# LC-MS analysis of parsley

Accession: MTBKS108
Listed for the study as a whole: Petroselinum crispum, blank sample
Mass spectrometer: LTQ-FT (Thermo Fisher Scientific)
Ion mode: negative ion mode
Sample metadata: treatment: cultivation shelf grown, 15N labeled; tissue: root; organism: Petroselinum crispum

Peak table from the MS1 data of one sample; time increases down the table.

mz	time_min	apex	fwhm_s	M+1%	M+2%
634.295	67.47	7.6e4	15	-	-
565.214	67.69	1.4e5	18	25	4
577.218	67.94	1.8e5	15	28	4
925.480	68.19	1.4e5	20	46	16
625.207	68.28	3.9e5	17	32	5
671.213	68.28	1.4e5	17	37	7
688.202	68.28	7.3e4	20	26	6
551.234	68.92	9.7e4	16	25	4
623.255	69.27	2.0e5	16	28	4
553.250	69.48	1.1e5	15	25	4
713.286	69.52	8.3e4	18	34	5
635.291	69.86	1.5e6	15	28	4
793.438	69.86	1.1e5	18	40	10
634.295	69.86	1.0e5	15	-	-
839.443	69.86	8.4e4	18	49	12
551.234	70.23	1.1e7	22	26	3
1103.477	70.23	6.3e6	17	59	23
1102.483	70.23	1.0e6	15	-	-
550.238	70.23	8.8e5	22	-	-
1115.443	70.23	8.0e4	20	56	-
1101.487	70.23	7.2e4	12	-	-
309.068	70.27	2.4e5	24	9	4
1379.608	70.27	9.5e4	12	110	-
563.199	70.39	1.0e5	26	31	-
649.307	70.59	1.7e5	15	29	6
669.197	71.10	1.9e5	18	33	7
623.192	71.10	1.1e5	18	35	6
389.223	71.48	3.7e5	18	19	2
779.452	71.48	1.9e5	15	44	9
1065.591	71.57	1.0e5	15	54	19
721.363	71.61	7.7e5	18	31	6
251.071	73.01	1.2e6	7	11	1
251.071	73.12	2.2e6	25	11	1
503.150	73.12	1.0e6	20	30	5
1060.219	73.16	8.7e4	20	77	29
403.202	73.34	2.1e5	20	22	1
407.233	74.17	1.0e5	21	22	2
983.313	74.56	9.6e4	18	60	17
405.218	74.81	1.1e5	20	22	2
937.307	74.94	1.0e5	17	53	17
528.208	75.02	1.3e5	22	26	6
511.218	75.06	1.3e5	22	23	3
501.189	75.06	8.4e4	24	24	31
433.187	75.06	7.4e4	22	22	-
727.238	75.46	2.2e6	17	42	8
937.308	75.70	1.7e5	17	55	15
723.380	75.83	6.0e6	20	37	8
677.375	75.83	4.8e5	17	30	5
1401.769	75.83	1.3e5	12	72	35
807.416	75.83	8.2e4	20	35	10
1111.572	75.99	2.6e5	16	62	19
479.192	76.10	9.5e5	20	22	2
496.182	76.10	3.4e5	30	20	5
433.187	76.10	2.6e5	20	-	-
469.164	76.10	1.6e5	30	20	28
609.219	76.10	1.1e5	15	32	5
497.180	76.10	8.1e4	30	23	-
903.358	76.10	7.8e4	17	47	25
867.380	76.14	2.6e6	15	49	13
563.227	76.14	8.9e4	27	27	5
937.307	76.25	2.7e5	18	56	15
713.259	76.32	6.3e5	16	37	6
723.379	77.36	3.1e5	18	32	7
533.296	77.40	1.5e5	21	23	3
625.207	78.14	1.1e6	20	32	6
671.212	78.14	3.2e5	17	32	6
405.218	78.30	1.6e5	19	22	3
935.292	78.46	1.2e5	19	55	18
477.275	78.53	1.3e6	19	19	2
955.556	78.53	1.8e5	14	45	13
403.202	78.81	5.0e5	17	18	2
699.379	79.02	8.0e5	18	28	5
1059.438	79.46	2.6e5	19	60	15
477.275	79.94	5.0e5	24	20	2
559.312	80.51	4.5e5	16	25	3
699.380	80.86	1.2e5	18	30	6
725.395	81.39	3.0e5	18	30	7
709.228	81.84	8.7e4	16	39	9
937.306	82.19	2.6e5	18	56	18
565.327	82.91	2.0e6	30	25	3
1085.659	82.91	1.7e5	22	56	18
825.391	83.07	1.9e5	17	44	10
937.307	83.27	1.5e5	18	57	17
521.264	84.06	3.1e5	28	22	2
453.275	84.31	3.8e5	23	18	1
565.327	84.79	9.2e5	30	23	3
389.223	85.25	4.6e5	21	18	2
561.327	85.60	1.3e6	23	27	3
1043.443	86.77	1.6e5	27	55	15
479.291	86.77	1.0e5	27	24	2
561.328	86.89	8.4e4	19	30	4
417.192	87.68	1.9e5	22	-	-
835.390	87.72	2.1e6	17	49	12
463.197	87.72	2.1e5	22	24	2
453.168	87.72	1.9e5	32	22	27
480.188	87.72	1.3e5	27	21	8
871.367	87.72	9.0e4	27	48	22
789.398	89.73	7.2e4	16	48	13
494.969	91.58	7.6e4	50	-	-
809.396	91.71	7.1e4	21	47	10
541.327	93.53	3.2e5	70	-	-
542.331	93.80	7.2e4	72	-	-
1088.797	99.43	8.9e4	13	84	32
804.506	99.43	7.4e4	10	44	8
1088.796	99.73	1.1e5	13	84	28
804.506	99.73	8.3e4	13	47	12
544.966	100.71	3.0e5	32	9	-
480.970	100.71	8.3e4	32	11	-
473.291	100.79	8.4e4	12	28	3
453.271	102.55	1.8e5	173	16	6
443.242	103.57	8.6e4	223	17	36
633.400	104.31	2.4e5	16	36	5
577.375	104.36	8.6e4	13	33	4
605.151	105.18	2.8e5	12	31	6
